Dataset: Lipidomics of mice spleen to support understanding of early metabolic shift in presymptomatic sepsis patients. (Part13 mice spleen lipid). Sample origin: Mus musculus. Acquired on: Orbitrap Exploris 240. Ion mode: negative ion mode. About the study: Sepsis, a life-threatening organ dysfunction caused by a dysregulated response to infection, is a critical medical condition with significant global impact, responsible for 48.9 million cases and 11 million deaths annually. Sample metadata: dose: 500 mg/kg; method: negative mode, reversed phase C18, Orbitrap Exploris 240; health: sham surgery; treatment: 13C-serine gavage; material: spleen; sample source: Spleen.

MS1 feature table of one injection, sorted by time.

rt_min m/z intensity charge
9.13 892.539 2.6e5 1
9.13 1044.492 2.0e5 -
9.13 790.539 1.7e5 1
9.14 908.517 1.3e6 1
9.14 1071.167 4.1e5 -
9.14 1038.476 2.6e5 1
9.15 1483.094 3.0e5 1
9.15 958.119 1.9e5 1
9.15 1037.475 1.7e5 -
9.16 847.550 1.2e6 1
9.16 977.507 2.9e5 1
9.16 836.518 2.9e5 -
9.16 898.493 1.8e5 1
9.16 930.504 1.7e5 1
9.16 831.525 1.7e5 1
9.17 969.486 2.2e5 1
9.17 983.537 2.1e5 1
9.17 1043.175 1.8e5 1
9.18 1482.091 3.4e5 -
9.18 817.519 2.8e5 -
9.18 910.523 2.1e5 -
9.19 493.242 5.2e5 -
9.19 770.530 3.3e5 1
9.21 760.528 1.7e5 1
9.23 814.596 9.0e5 1
9.23 879.489 1.8e5 -
9.25 881.608 2.1e5 -
9.25 921.150 1.9e5 1
9.27 210.950 9.1e5 -
9.34 299.002 4.3e5 -
9.35 256.955 7.9e5 -
9.37 346.018 2.2e5 -
9.38 204.974 1.6e5 -
9.39 725.532 4.5e5 -
9.40 878.215 2.1e5 1
9.41 940.549 5.0e5 -
9.41 877.214 2.3e5 -
9.42 698.513 1.4e6 1
9.42 856.537 3.2e5 -
9.42 1063.489 1.6e5 -
